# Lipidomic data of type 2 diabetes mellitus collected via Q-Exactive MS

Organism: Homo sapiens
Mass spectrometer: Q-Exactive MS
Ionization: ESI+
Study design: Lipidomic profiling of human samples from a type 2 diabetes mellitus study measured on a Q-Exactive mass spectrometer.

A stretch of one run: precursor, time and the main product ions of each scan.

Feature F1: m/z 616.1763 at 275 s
M/Z	I(rel)
55.006	1
73.029	2
104.108	2
116.968	4
195.037	4
227.044	2
422.264	69
498.151	27
527.635	3
531.548	2
557.163	52
558.165	3
616.176	100

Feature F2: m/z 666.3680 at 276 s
M/Z	I(rel)
57.071	3
69.035	4
83.050	11
147.117	4
184.074	3
227.046	4
433.154	16
530.358	2
565.246	13
621.310	100
622.313	12
666.366	4

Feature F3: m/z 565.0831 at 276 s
M/Z	I(rel)
89.060	15
104.107	3
116.968	59
118.984	4
133.086	6
184.855	3
195.036	100
268.950	7
310.995	7
329.007	9
353.044	3
371.054	73
372.057	4
547.332	4

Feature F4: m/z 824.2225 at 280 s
M/Z	I(rel)
70.022	5
498.150	19
499.153	5
557.163	25
571.179	20
630.192	100
630.300	2
631.196	15
824.210	4

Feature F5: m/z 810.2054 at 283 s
M/Z	I(rel)
86.097	6
92.024	2
146.982	8
184.073	12
498.150	12
499.153	2
546.352	2
547.355	2
557.162	36
558.168	6
616.177	100
616.280	2
617.179	14
810.199	5

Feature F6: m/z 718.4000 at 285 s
M/Z	I(rel)
60.082	2
86.097	13
125.000	6
184.073	100
524.371	24
525.375	3

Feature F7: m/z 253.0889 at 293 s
M/Z	I(rel)
59.061	100
95.086	4
108.927	21
116.968	44
126.937	4
132.962	6
168.984	16
195.036	47

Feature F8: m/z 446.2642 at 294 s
M/Z	I(rel)
57.071	1
69.070	1
71.086	1
83.086	1
92.020	3
130.050	1
149.023	7
165.091	1
170.042	7
378.262	6
392.280	1
410.287	37
411.291	4
446.264	100

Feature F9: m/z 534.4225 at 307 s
M/Z	I(rel)
102.055	2
104.107	3
116.968	100
134.979	10
152.989	4
195.036	92
196.040	3
237.083	96
238.087	4
298.346	42
299.350	4

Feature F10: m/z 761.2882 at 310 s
M/Z	I(rel)
73.029	6
92.024	6
116.968	45
184.073	47
195.036	100
253.132	5
281.129	66
285.123	15
297.124	5
298.347	9
299.138	8
463.159	52
475.158	39
476.161	5

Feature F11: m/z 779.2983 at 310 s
M/Z	I(rel)
116.968	18
195.036	23
271.144	4
298.346	11
299.113	2
299.139	100
300.141	6
463.158	3

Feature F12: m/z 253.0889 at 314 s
M/Z	I(rel)
59.061	100
92.021	4
95.086	2
108.927	23
109.101	2
116.968	51
126.937	4
132.963	6
150.956	2
168.984	16
195.036	41

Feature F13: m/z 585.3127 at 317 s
M/Z	I(rel)
73.029	2
89.060	2
104.107	2
116.968	65
195.036	93
271.143	5
299.139	100
300.143	8
540.382	4

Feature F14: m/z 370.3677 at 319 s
M/Z	I(rel)
58.066	12
116.968	92
118.984	5
134.978	4
152.989	2
159.015	3
184.856	4
195.036	100
268.949	6
296.331	12
310.995	4
329.007	10
353.043	4
370.367	19

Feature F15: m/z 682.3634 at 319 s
M/Z	I(rel)
57.071	5
83.050	9
147.117	5
449.149	16
487.338	4
489.354	3
581.242	10
637.304	100
638.309	17
682.359	4

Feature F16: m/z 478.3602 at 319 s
M/Z	I(rel)
59.061	4
88.076	5
89.060	2
116.968	53
134.979	2
195.036	100
284.329	16

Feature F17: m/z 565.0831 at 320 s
M/Z	I(rel)
89.060	12
92.022	3
116.968	59
133.086	6
134.979	3
195.036	100
198.089	5
217.018	10
268.949	7
310.997	5
329.007	11
371.054	60
372.058	4
547.330	5

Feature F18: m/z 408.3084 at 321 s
M/Z	I(rel)
81.019	96
89.060	8
94.027	43
108.042	10
150.089	12
164.104	13
178.120	13
192.135	9
206.151	13
221.175	75
250.177	100
266.172	30
362.303	10
406.292	11

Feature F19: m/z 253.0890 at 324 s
M/Z	I(rel)
59.061	100
108.927	10
116.968	40
132.963	4
168.984	8
195.036	47

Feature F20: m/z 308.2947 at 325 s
M/Z	I(rel)
55.055	7
67.055	8
69.071	18
72.045	83
81.071	15
83.086	10
95.086	16
97.102	9
109.101	10
114.091	12
128.107	11
142.122	8
266.284	10
308.292	100

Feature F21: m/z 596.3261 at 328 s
M/Z	I(rel)
59.061	11
81.071	4
92.019	3
92.024	3
95.086	8
109.101	2
116.968	3
217.018	100
402.298	88
403.299	11

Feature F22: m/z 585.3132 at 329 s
M/Z	I(rel)
116.968	73
195.036	100
299.139	54
300.143	5

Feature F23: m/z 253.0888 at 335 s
M/Z	I(rel)
59.061	100
69.071	2
81.070	2
95.086	2
108.927	36
109.101	2
116.968	50
126.937	7
132.963	8
150.956	5
168.984	27
195.036	38
211.031	2

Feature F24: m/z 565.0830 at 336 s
M/Z	I(rel)
89.060	18
116.968	57
118.984	4
133.086	7
159.014	3
177.113	3
184.073	4
184.855	3
195.036	100
268.950	6
310.996	5
329.007	5
371.054	61
547.331	4

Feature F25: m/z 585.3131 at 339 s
M/Z	I(rel)
59.061	3
73.029	3
116.968	68
195.036	100
217.018	3
299.139	20

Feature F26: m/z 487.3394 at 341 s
M/Z	I(rel)
59.061	10
176.992	11
181.010	6
189.088	17
191.103	6
207.099	4
209.114	9
245.151	10
263.161	10
301.214	6
321.239	100
322.244	7
445.268	27
487.339	70

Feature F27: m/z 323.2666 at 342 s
M/Z	I(rel)
62.982	10
83.022	100
92.022	5
240.268	8
263.234	17
282.279	5
283.275	3
323.267	54

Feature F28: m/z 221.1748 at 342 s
M/Z	I(rel)
58.066	3
81.019	100
94.027	67
95.035	9
98.976	23
108.042	10
116.986	11
118.984	10
122.058	5
136.073	11
150.089	12
164.104	9
178.120	12
192.136	5

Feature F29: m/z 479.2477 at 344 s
M/Z	I(rel)
92.022	1
95.086	1
111.006	1
114.914	19
156.960	9
207.099	2
217.018	14
303.231	1
393.136	1
420.279	1
439.140	7
461.362	1
479.248	100

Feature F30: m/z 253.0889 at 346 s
M/Z	I(rel)
59.061	100
108.927	4
116.968	40
168.984	3
195.036	45

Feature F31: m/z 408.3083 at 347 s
M/Z	I(rel)
81.019	100
92.021	17
94.027	38
95.034	6
150.088	9
164.105	19
178.120	19
206.152	9
215.002	8
221.175	77
250.177	77
266.172	26
362.303	7
408.306	7

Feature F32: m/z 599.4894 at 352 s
M/Z	I(rel)
57.071	12
125.071	6
126.055	4
208.144	14
209.128	21
218.129	12
292.202	100
293.207	5
470.375	19
480.356	4
536.422	6
554.431	66
555.431	8
599.489	21

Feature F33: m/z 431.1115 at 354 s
M/Z	I(rel)
57.071	3
69.071	3
81.071	3
85.065	4
92.019	3
92.025	5
116.968	100
120.081	20
134.979	8
166.085	13
195.036	77
237.083	60
238.088	3
297.277	3

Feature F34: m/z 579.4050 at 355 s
M/Z	I(rel)
57.071	18
59.061	24
92.021	19
110.087	4
116.968	24
195.037	22
242.105	8
243.090	16
326.163	91
327.165	5
506.608	5
530.329	4
562.378	100
563.379	8

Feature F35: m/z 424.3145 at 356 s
M/Z	I(rel)
69.070	2
81.070	2
89.060	1
92.023	4
95.086	1
109.102	1
112.048	1
114.016	18
333.288	39
334.291	4
364.282	23
364.325	2
365.284	2
424.314	100

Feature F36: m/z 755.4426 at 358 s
M/Z	I(rel)
86.097	3
125.000	3
137.010	3
184.073	22
195.036	4
285.861	3
294.874	3
298.346	4
402.358	3
561.337	5
561.413	100
562.416	11

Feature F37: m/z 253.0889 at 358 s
M/Z	I(rel)
59.061	100
108.927	29
116.968	49
126.937	5
132.963	8
150.955	3
168.984	19
193.004	3
195.036	41

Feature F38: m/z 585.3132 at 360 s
M/Z	I(rel)
104.107	6
116.968	70
134.978	2
195.036	100
196.040	2
217.018	12
299.139	3
361.232	16
392.313	2
525.330	3

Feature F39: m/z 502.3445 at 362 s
M/Z	I(rel)
57.070	3
133.065	3
177.091	4
289.099	15
345.161	43
346.164	4
401.224	100
402.227	7
457.286	69
458.290	6
502.344	9

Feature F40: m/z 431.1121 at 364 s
M/Z	I(rel)
86.097	3
116.968	100
120.081	3
132.102	3
134.979	4
152.988	3
166.072	3
195.036	75
237.083	68
238.086	2
373.232	2
413.340	3

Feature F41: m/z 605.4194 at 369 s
M/Z	I(rel)
57.071	16
159.032	9
217.018	41
242.105	30
243.089	17
252.089	8
326.163	100
327.165	7
368.424	14
369.430	6
378.158	5
504.336	15
588.392	69
589.397	10

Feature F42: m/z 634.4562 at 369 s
M/Z	I(rel)
57.071	3
116.968	5
120.081	100
180.102	53
181.105	2
195.036	7
326.163	11
327.168	3
328.160	2
382.309	5
410.306	9
440.310	7
588.391	4
589.396	4

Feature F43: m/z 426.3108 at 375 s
M/Z	I(rel)
59.061	2
69.070	2
376.318	6
390.334	100
391.337	12
426.311	36

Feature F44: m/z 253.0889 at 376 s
M/Z	I(rel)
59.061	100
92.020	4
108.927	35
116.968	46
126.937	6
132.963	10
150.956	5
168.984	21
195.036	45

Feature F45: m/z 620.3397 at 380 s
M/Z	I(rel)
217.018	9
376.318	7
390.334	100
391.337	12
426.311	86
427.315	14

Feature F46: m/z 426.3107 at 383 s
M/Z	I(rel)
376.318	7
390.334	100
391.338	10
426.311	40

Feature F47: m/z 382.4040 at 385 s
M/Z	I(rel)
57.071	3
58.066	100
71.086	2
324.362	88
325.365	9
354.372	6
382.403	95

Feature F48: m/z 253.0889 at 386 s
M/Z	I(rel)
59.061	100
92.023	3
95.086	4
108.927	33
116.968	49
126.937	6
132.963	8
150.956	4
168.984	25
195.036	45

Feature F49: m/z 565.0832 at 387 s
M/Z	I(rel)
89.060	7
116.968	60
118.984	3
133.086	3
134.979	3
159.015	3
184.856	3
195.036	100
196.039	2
268.950	7
310.997	5
329.007	9
371.054	66
372.059	3

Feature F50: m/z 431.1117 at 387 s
M/Z	I(rel)
85.065	5
92.020	4
116.968	100
134.979	8
195.036	71
237.083	53

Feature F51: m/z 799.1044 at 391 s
M/Z	I(rel)
126.935	2
184.073	25
217.018	100
411.047	29
514.691	2

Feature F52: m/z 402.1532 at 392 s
M/Z	I(rel)
59.061	10
69.045	8
70.053	20
83.061	12
92.019	5
92.025	4
105.070	5
173.021	11
188.069	5
212.069	4
241.094	18
267.075	7
374.147	100
402.153	18

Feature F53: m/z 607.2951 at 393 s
M/Z	I(rel)
89.060	14
133.086	3
195.036	5
217.018	100
218.022	4
301.140	6
374.191	3
413.266	57
414.269	4
601.496	3

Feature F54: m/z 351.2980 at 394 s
M/Z	I(rel)
83.022	100
109.045	7
123.024	7
133.104	6
138.071	6
179.097	7
191.098	6
212.087	6
253.113	5
268.299	12
281.134	11
291.265	20
324.151	59
351.298	65

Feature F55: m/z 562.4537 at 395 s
M/Z	I(rel)
116.968	91
134.978	9
152.989	5
195.036	100
237.083	100
238.087	4
326.378	35
327.380	2
368.426	9

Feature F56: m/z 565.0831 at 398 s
M/Z	I(rel)
89.060	7
92.022	2
116.968	62
118.984	4
133.086	3
184.856	3
192.897	2
195.036	100
196.040	3
268.949	6
310.996	5
329.007	8
371.054	61
372.056	3

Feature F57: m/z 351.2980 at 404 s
M/Z	I(rel)
83.022	100
268.300	3
291.266	18
324.149	6
351.298	57

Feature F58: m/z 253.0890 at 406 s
M/Z	I(rel)
59.061	100
108.927	4
116.968	41
195.036	45

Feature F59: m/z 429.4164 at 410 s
M/Z	I(rel)
58.066	2
59.061	100
69.071	2
92.021	5
116.968	4
195.036	9
352.393	12
353.398	6
371.053	2
388.338	2
411.324	2
429.419	4

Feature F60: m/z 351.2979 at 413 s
M/Z	I(rel)
83.022	100
92.019	3
268.299	2
291.266	20
324.149	9
351.297	72

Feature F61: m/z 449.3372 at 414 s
M/Z	I(rel)
59.061	100
60.082	4
71.086	4
81.071	2
85.102	3
90.977	11
92.023	2
149.023	10
150.027	5
381.296	14

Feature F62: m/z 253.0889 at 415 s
M/Z	I(rel)
59.061	100
108.927	4
116.968	40
168.984	3
195.036	43

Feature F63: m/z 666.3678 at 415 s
M/Z	I(rel)
57.070	13
69.035	6
147.117	11
223.052	31
244.997	6
271.206	6
279.114	11
433.154	13
453.123	10
509.185	19
565.247	7
621.310	100
622.312	16
666.367	23

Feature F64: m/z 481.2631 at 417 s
M/Z	I(rel)
69.071	1
92.021	2
95.086	1
114.914	21
156.960	9
217.018	12
439.138	3
440.144	1
481.263	100

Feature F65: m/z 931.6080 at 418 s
M/Z	I(rel)
69.035	5
147.117	7
215.143	5
223.052	26
268.299	52
271.205	8
279.114	12
311.305	11
433.154	8
453.122	10
509.185	19
565.247	8
621.310	100
622.313	12

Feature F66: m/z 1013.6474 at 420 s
M/Z	I(rel)
217.017	6
393.036	7
393.345	30
394.349	2
394.440	8
643.292	100
644.296	15

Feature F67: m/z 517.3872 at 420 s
M/Z	I(rel)
59.061	9
86.097	3
104.107	12
116.968	51
134.978	3
146.982	3
195.036	100
196.039	4
235.078	37
237.145	4
239.161	5
313.272	2
459.279	9
517.384	63

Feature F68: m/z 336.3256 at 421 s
M/Z	I(rel)
67.055	41
69.071	66
81.070	76
83.086	69
92.023	23
95.086	87
97.102	51
109.101	50
121.101	29
123.117	29
135.117	25
301.289	29
319.299	99
336.324	100

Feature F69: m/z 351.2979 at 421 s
M/Z	I(rel)
83.022	100
92.021	4
268.300	5
291.266	23
324.151	5
351.298	73

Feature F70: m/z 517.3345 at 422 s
M/Z	I(rel)
59.061	12
69.071	2
104.107	12
116.968	53
134.978	3
146.981	3
195.036	100
196.039	2
235.078	44
237.146	5
239.162	9
301.213	3
459.278	13
476.308	3

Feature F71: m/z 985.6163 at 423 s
M/Z	I(rel)
365.313	12
643.292	100
644.295	11

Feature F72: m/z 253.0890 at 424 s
M/Z	I(rel)
59.061	100
108.927	8
116.968	42
132.962	3
168.984	6
195.036	43

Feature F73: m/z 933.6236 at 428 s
M/Z	I(rel)
83.050	37
117.010	85
147.020	11
159.020	14
165.031	17
211.051	6
215.083	6
268.299	8
353.187	8
361.096	18
387.150	7
417.159	44
623.326	100
624.331	12

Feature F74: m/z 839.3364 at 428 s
M/Z	I(rel)
165.031	7
217.018	39
353.187	4
645.308	100
646.312	14

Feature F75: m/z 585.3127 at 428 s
M/Z	I(rel)
73.029	3
92.024	2
116.968	76
134.979	2
152.989	3
195.036	100
196.039	2
329.164	3
567.391	12
568.396	3

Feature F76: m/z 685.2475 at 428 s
M/Z	I(rel)
59.061	2
83.050	7
92.020	5
117.010	3
165.032	6
315.057	2
317.036	17
333.068	11
351.075	8
399.081	2
643.287	12
644.298	6
645.307	38
685.247	100

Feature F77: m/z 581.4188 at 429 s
M/Z	I(rel)
57.071	6
59.061	2
159.032	4
242.105	11
243.089	11
252.090	4
326.163	34
546.379	3
564.392	100
565.395	12

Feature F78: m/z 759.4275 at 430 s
M/Z	I(rel)
86.097	3
92.021	3
116.968	80
184.073	26
195.036	100
196.039	4

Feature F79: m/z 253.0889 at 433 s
M/Z	I(rel)
59.061	100
108.927	31
116.968	48
126.937	5
132.963	8
150.956	3
168.984	20
195.036	43
211.031	3

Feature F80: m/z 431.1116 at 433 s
M/Z	I(rel)
59.061	17
60.082	3
85.065	4
90.977	3
104.053	8
116.968	100
133.032	4
134.979	11
150.058	6
195.036	85
237.082	71
268.299	6
311.305	4
413.345	3

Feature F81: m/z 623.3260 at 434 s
M/Z	I(rel)
57.071	17
59.061	25
83.050	49
117.010	100
147.021	14
147.117	9
159.020	17
165.031	20
223.051	6
229.003	7
361.096	15
417.158	49
564.388	9
623.325	45

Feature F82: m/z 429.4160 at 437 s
M/Z	I(rel)
57.070	2
58.066	23
59.061	100
85.065	2
92.018	3
92.024	6
116.968	4
193.021	2
195.036	9
235.067	3
352.392	11
353.397	7
371.053	4
429.412	7

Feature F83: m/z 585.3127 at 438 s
M/Z	I(rel)
58.066	12
73.029	3
116.968	70
134.978	3
140.143	8
195.036	100
196.039	3
445.401	4
472.411	4

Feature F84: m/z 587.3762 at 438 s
M/Z	I(rel)
86.097	4
92.022	4
104.107	9
116.968	18
195.036	19
196.040	4
217.018	100
393.035	27
393.344	22
527.344	5

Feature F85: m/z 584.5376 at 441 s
M/Z	I(rel)
58.066	33
64.946	2
64.949	5
73.029	2
92.020	5
116.968	67
140.143	23
195.036	98
333.276	7
359.292	5
445.403	10
471.419	3
472.413	13
584.537	100

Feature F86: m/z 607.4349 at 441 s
M/Z	I(rel)
57.071	13
89.060	4
159.032	7
217.018	15
242.105	23
243.089	17
252.089	8
326.163	85
327.166	6
413.265	7
506.354	10
572.398	4
590.408	100
591.415	15

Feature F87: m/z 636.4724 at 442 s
M/Z	I(rel)
57.071	2
120.081	100
180.102	57
242.105	3
243.089	3
326.163	14
327.166	3
384.326	3
412.321	8
590.409	8
591.411	8

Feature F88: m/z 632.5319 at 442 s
M/Z	I(rel)
92.022	3
116.968	14
195.036	12
200.237	3
217.018	3
237.083	10
396.456	100
397.460	14
438.357	4

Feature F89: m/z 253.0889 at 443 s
M/Z	I(rel)
59.061	100
81.070	3
92.023	3
95.086	4
108.927	34
116.968	42
126.937	6
132.963	8
150.956	4
168.984	19
193.003	4
195.036	45
211.031	3

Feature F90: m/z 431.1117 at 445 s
M/Z	I(rel)
58.066	13
59.061	19
60.081	4
85.065	3
95.086	3
116.968	100
134.979	8
195.036	80
237.083	64
268.300	4
311.306	4
358.307	50
358.347	3
359.311	17

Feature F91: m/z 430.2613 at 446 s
M/Z	I(rel)
59.061	62
85.065	4
85.102	3
92.022	10
104.053	4
116.968	56
134.979	4
195.036	48
237.083	50
268.300	9
358.308	100
359.311	9
394.285	9
430.262	40
